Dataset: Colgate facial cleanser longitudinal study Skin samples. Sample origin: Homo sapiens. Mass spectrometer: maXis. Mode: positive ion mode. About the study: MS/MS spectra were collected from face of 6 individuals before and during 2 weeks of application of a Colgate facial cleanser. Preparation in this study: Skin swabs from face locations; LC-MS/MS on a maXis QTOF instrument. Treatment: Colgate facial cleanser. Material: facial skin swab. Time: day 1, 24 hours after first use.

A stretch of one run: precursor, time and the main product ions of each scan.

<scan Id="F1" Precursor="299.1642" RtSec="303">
<mz>81.0673 128.0764 135.1125 164.1128 175.1429 181.1233 181.1615 183.0847 201.0696 222.1554 233.2277 240.2385 255.1751 257.2445 261.1802 261.2212 273.9515 280.2619 281.1641 283.2616 297.2448 299.1674</mz>
<intensity>35 16 16 16 18 15 22 22 14 15 19 46 18 19 18 23 17 51 14 17 14 100</intensity>
</scan>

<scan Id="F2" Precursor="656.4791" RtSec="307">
<mz>130.1568 197.1913 221.1586 248.2373 250.2465 253.1671 280.2622 281.2687 282.2669 283.2262 295.2251 298.2726 299.2809 316.2834 317.2885 318.2849 324.1870 363.1868 471.2751 575.3663 639.4049 654.4016</mz>
<intensity>2 3 2 2 5 2 33 6 2 10 2 16 5 100 25 5 3 7 3 5 2 2</intensity>
</scan>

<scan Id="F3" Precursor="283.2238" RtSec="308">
<mz>137.1315 141.1620 143.0986 165.1667 221.1849 223.1326 225.1192 239.1308 240.2281 243.2214 249.1799 261.2419 263.1964 265.1332 266.2584 283.2197</mz>
<intensity>6 5 6 6 3 4 5 6 15 6 5 3 5 5 6 100</intensity>
</scan>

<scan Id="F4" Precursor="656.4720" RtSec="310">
<mz>95.0445 208.0772 211.1346 227.1290 246.2318 280.2594 283.2277 284.2274 293.1785 293.2069 298.2746 315.2615 316.2840 317.2903 334.1968 335.1902 341.1973 381.0650 391.1532 440.2873 575.4047 576.3637</mz>
<intensity>15 14 14 17 15 36 19 16 15 15 22 23 100 36 16 18 14 17 15 18 21 18</intensity>
</scan>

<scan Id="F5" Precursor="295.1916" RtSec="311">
<mz>81.0762 95.0840 100.0838 101.0585 107.0781 109.0984 125.0953 149.1247 157.0833 159.1095 161.1259 179.1347 196.1052 207.1391 220.1252 221.1110 241.1625 249.2122 277.1785 277.2199 279.1906 293.1916</mz>
<intensity>47 47 64 54 77 49 73 52 81 59 48 51 52 62 52 56 59 83 56 100 56 58</intensity>
</scan>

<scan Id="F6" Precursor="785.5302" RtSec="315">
<mz>268.2631 269.2676 371.3269 372.3295 373.3346</mz>
<intensity>100 21 87 19 3</intensity>
</scan>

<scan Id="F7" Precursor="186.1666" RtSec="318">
<mz>107.0850 108.0882 114.0903 125.0944 128.1088 142.1206 156.1423 167.1076 167.1426 168.1439 170.1563 171.1552 182.1523 184.1694 186.1671</mz>
<intensity>23 30 19 14 100 18 25 13 16 19 20 6 13 28 69</intensity>
</scan>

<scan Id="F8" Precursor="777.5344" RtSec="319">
<mz>107.0881 141.0892 187.1504 189.1162 219.1355 268.2635 269.2661 303.0840 305.2680 327.2554 366.2039 371.3283 372.3320 393.3105 407.2102 429.9430 465.2697 550.2907 693.9897 757.4576 775.4077 777.5422</mz>
<intensity>2 2 2 2 2 100 14 2 2 9 2 82 17 13 3 2 2 2 11 2 2 7</intensity>
</scan>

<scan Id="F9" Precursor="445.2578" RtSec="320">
<mz>89.0621 125.0941 151.0967 202.1185 305.2684 306.2700 349.2899 352.1511 366.3114 379.1794 385.2165 397.1989 398.1887</mz>
<intensity>2 3 11 2 100 22 2 2 2 4 2 2 3</intensity>
</scan>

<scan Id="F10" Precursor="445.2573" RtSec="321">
<mz>89.0638 97.1034 107.0730 109.1020 119.0807 151.0955 155.1750 161.1354 181.1225 231.0499 251.1662 305.2683 306.2705 307.2697 340.3146 349.2926 353.1433 367.3239 380.1937 385.2141 386.2292 425.3074</mz>
<intensity>4 2 4 2 2 11 3 3 2 2 2 100 33 2 6 5 3 3 2 2 2 3</intensity>
</scan>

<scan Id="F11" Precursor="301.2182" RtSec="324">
<mz>123.1181 137.0670 163.1108 169.1152 223.1225 273.2135 281.2388 299.1595 299.2439 299.2630 301.2170</mz>
<intensity>17 12 9 6 6 9 7 5 7 11 100</intensity>
</scan>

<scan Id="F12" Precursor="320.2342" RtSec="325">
<mz>109.1004 150.0632 151.0650 151.0982 152.0687 180.0373 193.0626 251.1628 273.2296 277.1817 277.2182 278.1827 295.0208 295.1910 299.1844 301.2204 302.2169 303.2281 304.1906 305.2659 313.2069 318.2527</mz>
<intensity>19 100 39 17 36 21 19 16 21 21 15 23 16 55 14 66 16 21 16 30 15 22</intensity>
</scan>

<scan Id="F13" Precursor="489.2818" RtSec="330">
<mz>133.0852 151.0944 156.1870 177.1084 195.1231 239.1514 349.2936 350.2946 393.3218 394.3182 407.3287 410.3470 411.3544 429.2533 487.2937</mz>
<intensity>7 3 2 3 11 6 100 28 28 6 3 31 9 4 2</intensity>
</scan>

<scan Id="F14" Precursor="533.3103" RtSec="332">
<mz>89.0599 113.1310 131.0680 133.0876 177.1110 239.1510 243.2314 283.1750 393.3185 394.3256 395.3194 437.3484 438.3557 454.3725 455.3782 456.3809 473.2806</mz>
<intensity>4 3 3 6 7 9 3 7 100 25 5 28 4 60 16 7 7</intensity>
</scan>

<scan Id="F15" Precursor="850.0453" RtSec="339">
<mz>175.9911 236.9605 299.9307 319.9314 411.9485 431.9411 451.9539 543.9600 563.9728 583.9732 675.9744 693.9857 695.9843 767.5153 768.5217 769.5175 770.5444 808.0065 809.0142 810.0114 850.0500</mz>
<intensity>3 4 5 3 2 2 4 7 4 2 9 3 3 77 54 15 2 100 15 3 38</intensity>
</scan>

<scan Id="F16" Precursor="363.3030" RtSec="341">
<mz>109.0984 137.1361 139.1129 145.0992 159.1125 169.1919 175.1118 177.1138 193.1880 195.1243 205.1957 207.1046 225.1631 231.1761 239.1611 247.2052 309.2638 318.2872 327.2765 343.2770 345.2484 345.2850</mz>
<intensity>47 59 33 69 42 32 45 54 34 100 34 30 40 38 31 29 29 41 36 39 35 44</intensity>
</scan>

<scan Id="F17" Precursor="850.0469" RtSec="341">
<mz>299.9286 319.9333 320.9062 385.2894 411.9436 431.9555 450.9429 543.9565 563.9795 655.9764 675.9786 676.9872 694.0068 767.5101 768.5141 808.0033 809.0054 810.0083 850.0522</mz>
<intensity>3 2 2 2 3 4 2 3 4 2 7 3 3 9 5 100 20 2 31</intensity>
</scan>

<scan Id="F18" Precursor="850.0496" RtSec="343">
<mz>143.1007 184.0772 227.9273 228.8994 299.9264 319.9248 324.9304 386.3049 410.9432 411.9476 431.9449 451.9439 543.9512 563.9667 583.9733 655.9778 675.9922 676.9843 808.0015 809.0110 810.0103 850.0450</mz>
<intensity>3 4 5 3 7 3 5 4 3 4 5 3 3 5 4 4 19 4 100 23 4 46</intensity>
</scan>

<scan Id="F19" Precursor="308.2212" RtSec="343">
<mz>107.0838 126.1359 143.0757 151.1051 167.1084 178.1188 190.1235 191.1015 191.1398 192.1372 193.1436 211.1493 228.1769 231.1292 245.1444 262.2164 277.2611 289.1635 290.2058 291.1894 302.9870 308.2166</mz>
<intensity>16 15 10 12 19 8 11 11 11 58 7 8 7 8 8 14 8 9 56 15 6 100</intensity>
</scan>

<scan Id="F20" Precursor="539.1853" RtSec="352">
<mz>95.0437 117.0700 143.1062 155.1124 175.1097 177.0906 221.1561 236.1236 239.1017 246.1477 258.1958 266.1408 293.1758 293.2065 301.2095 341.2902 343.0006 355.0195 459.3168 501.3182 505.3536 537.3397</mz>
<intensity>61 77 78 55 59 80 52 71 53 95 63 100 54 56 60 54 62 53 53 56 56 70</intensity>
</scan>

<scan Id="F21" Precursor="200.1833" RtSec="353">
<mz>128.1096 142.1247 154.1245 181.1643 188.1133</mz>
<intensity>65 100 43 60 36</intensity>
</scan>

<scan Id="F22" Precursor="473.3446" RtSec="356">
<mz>93.0683 126.0590 127.1123 139.0735 159.9850 171.1080 183.1067 195.1357 201.1197 201.1441 218.1190 219.0999 221.1477 231.2094 246.1598 249.1593 313.2418 315.2255 328.0546 385.2826 457.2871 473.3446</mz>
<intensity>6 5 10 5 5 6 5 5 6 5 6 7 5 6 5 5 6 5 6 5 5 100</intensity>
</scan>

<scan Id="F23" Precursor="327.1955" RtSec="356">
<mz>95.0856 97.0610 117.0526 121.1032 122.0974 127.1045 135.1133 156.1101 173.1371 179.1746 195.2042 209.1826 229.1798 237.1675 237.2233 241.1820 251.2365 261.2198 279.2380 307.2588 310.2755 311.2578</mz>
<intensity>18 25 100 22 21 26 20 22 19 20 24 16 19 17 24 21 16 18 18 16 24 16</intensity>
</scan>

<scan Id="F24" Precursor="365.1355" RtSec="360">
<mz>99.0427 121.1016 145.0970 161.1311 169.1036 172.9395 184.0698 203.1226 205.1669 231.1778 263.2021 279.1925 281.2461 303.1900 304.2648 306.2046 320.2916 327.1869 346.1681 363.1648 363.2352 365.1318</mz>
<intensity>8 5 12 6 9 8 7 6 5 8 10 7 5 5 5 7 9 6 6 9 10 100</intensity>
</scan>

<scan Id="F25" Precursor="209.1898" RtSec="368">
<mz>125.0902 125.1059 127.1121 135.0769 190.1666 191.1333 191.1764</mz>
<intensity>49 46 53 55 36 10 100</intensity>
</scan>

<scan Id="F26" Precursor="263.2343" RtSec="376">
<mz>135.1147 163.1155 164.1554 179.1857 182.1593 229.1615 245.2265 246.2405 247.1583 247.2114</mz>
<intensity>41 35 100 37 79 54 59 58 20 31</intensity>
</scan>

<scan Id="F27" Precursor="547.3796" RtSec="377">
<mz>127.0739 133.0875 136.0837 163.0731 168.1102 176.1514 189.1327 193.1050 207.1421 214.1651 227.1780 277.1847 277.2146 283.1725 297.1765 303.2003 319.2970 533.3374 545.2681 545.3461 545.3792 547.3823</mz>
<intensity>2 2 2 2 2 2 2 2 2 2 2 2 2 2 2 2 2 2 10 4 3 100</intensity>
</scan>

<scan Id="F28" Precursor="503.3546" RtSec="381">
<mz>115.0742 133.0859 177.1141 181.1938 199.1086 209.1227 223.1246 227.1266 236.1472 239.1474 259.1843 315.2820 421.3528 422.3575 423.3408 479.3116 483.4002 500.3826 501.3010 501.3659 501.3982 503.3569</mz>
<intensity>7 32 18 8 8 12 8 9 31 14 7 8 100 17 9 7 10 12 9 8 7 69</intensity>
</scan>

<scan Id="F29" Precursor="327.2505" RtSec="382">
<mz>123.1166 143.0907 153.1267 161.0938 169.0975 177.1659 187.1568 195.1363 213.1665 217.1951 227.1829 235.2014 236.2053 263.2315 280.2743 285.2806 293.2158 307.1846 307.2257 325.2378 325.2641 327.2460</mz>
<intensity>18 7 6 11 11 8 12 12 10 8 6 22 13 6 7 7 11 6 8 19 25 100</intensity>
</scan>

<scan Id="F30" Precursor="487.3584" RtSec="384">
<mz>89.0559 133.0822 133.1024 137.0981 144.1060 151.0945 169.0813 185.1058 229.1405 275.1955 281.2226 303.2322 343.1764 347.3119 349.2286 392.3492 405.3560 407.3395 469.3281 471.3366 485.3911 487.3607</mz>
<intensity>7 5 4 3 4 5 4 4 3 4 4 5 3 12 4 9 5 3 6 4 5 100</intensity>
</scan>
